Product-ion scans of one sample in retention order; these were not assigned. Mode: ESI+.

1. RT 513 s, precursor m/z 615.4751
m/z,Height
613.451,1000
599.462,289
299.258,196
213.108,164
151.117,162
612.428,150
262.256,132

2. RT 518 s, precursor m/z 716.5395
m/z,Height
575.505,1000
184.073,726
576.504,348
239.237,170
263.234,79
95.085,70
145.119,67
103.075,61
416.256,53
282.270,48
489.307,47
105.107,45

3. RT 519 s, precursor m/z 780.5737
m/z,Height
184.072,1000
146.981,74
723.492,59
599.500,51
185.076,46

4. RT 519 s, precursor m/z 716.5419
m/z,Height
575.501,1000
184.071,674
576.505,314
89.059,125
577.520,104
177.110,82
337.270,75
107.087,56
306.275,56
109.100,54
165.099,53
297.127,49
147.105,48
103.074,47

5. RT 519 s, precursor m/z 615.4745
m/z,Height
613.450,1000
599.483,317
337.231,297
140.081,235
237.108,221
181.986,203

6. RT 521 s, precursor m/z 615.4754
m/z,Height
337.238,1000
613.448,979
133.086,635
599.466,625
600.468,375
264.267,323
477.990,297
569.451,297

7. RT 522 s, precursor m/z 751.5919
m/z,Height
184.072,1000
692.501,317
568.508,208
361.272,189
693.507,103
694.518,103
569.517,73
146.981,73
570.528,73
89.058,64
362.276,52
385.269,51
392.289,48
147.101,44

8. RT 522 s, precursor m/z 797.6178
m/z,Height
184.072,1000
794.604,107
795.607,65
185.075,64
793.595,46

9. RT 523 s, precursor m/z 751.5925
m/z,Height
184.072,1000
568.504,223
692.501,217
361.273,121
693.503,96
146.982,85
694.512,75
570.520,71
569.503,59
362.276,56
392.296,47

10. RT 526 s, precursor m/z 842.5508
m/z,Height
184.073,1000
782.571,550
783.579,227
780.549,163
723.499,145
185.072,137
838.627,133
839.615,117
724.502,105
781.547,101
839.690,99
840.524,92
86.096,87
778.526,82

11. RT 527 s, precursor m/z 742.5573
m/z,Height
184.073,1000
601.518,593
602.527,235
603.533,196
703.471,97
185.073,83
133.081,65
89.058,54
599.513,51
605.551,51
605.491,46
742.551,42

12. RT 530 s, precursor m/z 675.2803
m/z,Height
407.143,1000
184.073,784
89.059,391
408.143,315
133.086,261
637.443,240
125.085,232
345.198,216
638.431,191
339.289,172
470.202,164
672.959,164
365.152,162
87.042,156

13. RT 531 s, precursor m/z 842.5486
m/z,Height
184.072,1000
782.566,311
783.573,167
781.566,132
780.548,127
185.074,121
839.632,98
723.496,83
784.576,80
780.594,74
186.078,72
158.093,68
666.485,54
177.114,50

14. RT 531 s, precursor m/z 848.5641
m/z,Height
184.073,1000
782.562,275
783.566,150
185.074,99
780.556,72
599.501,60
723.476,53
724.496,50
600.493,44

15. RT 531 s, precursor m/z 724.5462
m/z,Height
184.072,1000
361.273,959
364.261,225
362.276,224
279.267,123
203.178,114
266.284,99
583.509,92
133.100,77
365.263,73
121.100,67
542.490,58
666.490,49
107.084,46

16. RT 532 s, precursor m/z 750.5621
m/z,Height
184.072,1000
361.272,507
609.520,263
692.499,241
610.527,111
704.474,111
146.982,95
164.008,92
362.275,88
390.277,87
392.296,86
171.116,77
568.509,77
747.522,69

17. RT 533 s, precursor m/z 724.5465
m/z,Height
361.273,1000
184.072,847
364.261,290
362.277,255
203.180,131
279.269,107
583.508,101
266.284,88
269.227,88
365.264,84
584.510,70
542.489,68
95.085,68
666.489,65

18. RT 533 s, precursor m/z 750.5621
m/z,Height
361.272,1000
184.073,954
609.525,312
610.529,199
692.501,195
362.276,152
390.272,143
568.501,140
569.509,112
203.177,111
89.058,89
694.511,83
570.521,79
704.471,76

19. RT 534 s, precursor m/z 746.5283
m/z,Height
184.072,1000
602.521,217
361.271,195
703.466,154
601.514,108
185.075,92
164.008,89
605.492,83
704.474,83
605.553,81
603.529,80
609.522,79
390.273,56
133.085,50

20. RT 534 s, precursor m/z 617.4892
m/z,Height
615.462,1000
540.007,955
477.986,284
337.231,251
558.018,235
339.253,194
475.992,187
415.968,170
393.971,158
413.974,131
455.996,101
614.449,90
279.230,72
335.219,63

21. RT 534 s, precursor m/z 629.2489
m/z,Height
331.101,1000
343.104,458
332.106,219
344.102,114
331.174,79
627.458,74
329.186,53
403.792,50
509.359,50

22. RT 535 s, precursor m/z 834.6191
m/z,Height
184.072,1000
492.477,107
832.579,95
651.535,66
185.075,60
775.528,60
774.575,51
146.980,47
264.269,41

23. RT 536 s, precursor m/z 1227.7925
m/z,Height
520.511,1000
204.087,596
538.523,324
521.511,292
1006.664,260
1210.750,117
1209.740,114
1024.684,112
862.625,105
845.615,103
539.530,99
863.630,94
502.497,85
1007.667,85

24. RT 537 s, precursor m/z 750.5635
m/z,Height
361.273,1000
184.073,716
390.275,314
362.273,271
609.526,231
387.290,210
203.177,108
388.292,94
747.505,90
610.531,87
692.498,86
269.227,72
81.069,72
363.279,71

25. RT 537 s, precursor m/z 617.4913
m/z,Height
615.459,1000
540.007,823
558.019,334
477.991,331
337.238,296
413.972,189
415.970,148
475.992,144
455.985,140
339.251,136
353.963,109
393.973,102
555.378,97
331.952,84

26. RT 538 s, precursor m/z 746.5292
m/z,Height
184.072,1000
361.273,688
609.524,184
390.276,180
703.474,158
602.520,138
362.278,123
601.523,99
603.529,98
605.549,86
185.074,81
133.084,76
203.179,74
704.464,70

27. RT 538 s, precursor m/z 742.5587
m/z,Height
184.072,1000
601.519,483
602.527,188
603.534,150
703.470,135
605.544,111
89.058,76
185.076,72
605.495,61
604.538,48
265.253,46
447.286,46
115.110,46
306.280,44

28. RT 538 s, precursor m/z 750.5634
m/z,Height
361.274,1000
184.072,472
362.277,242
390.278,204
609.526,169
387.288,119
610.527,83
391.278,75
119.085,66
692.494,61
129.054,52
203.178,52
747.510,52
133.084,48

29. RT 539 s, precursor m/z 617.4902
m/z,Height
540.006,1000
615.462,652
477.985,529
337.236,430
339.247,382
558.015,375
264.268,327
475.989,286
413.976,186
455.985,171
393.963,157
335.219,129
614.449,105
168.064,102

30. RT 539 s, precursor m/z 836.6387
m/z,Height
184.072,1000
834.603,162
776.591,98
775.523,92
833.657,88
651.530,65
185.075,61
146.981,61
833.587,53
774.581,52
649.515,50
832.581,48
652.599,47

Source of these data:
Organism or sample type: Homo sapiens
MS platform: maXis
Study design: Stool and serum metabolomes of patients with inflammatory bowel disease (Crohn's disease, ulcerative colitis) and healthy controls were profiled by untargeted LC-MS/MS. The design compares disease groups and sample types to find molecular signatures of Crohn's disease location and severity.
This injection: clinical group: inflammatory bowel disease; material: blood serum
Project: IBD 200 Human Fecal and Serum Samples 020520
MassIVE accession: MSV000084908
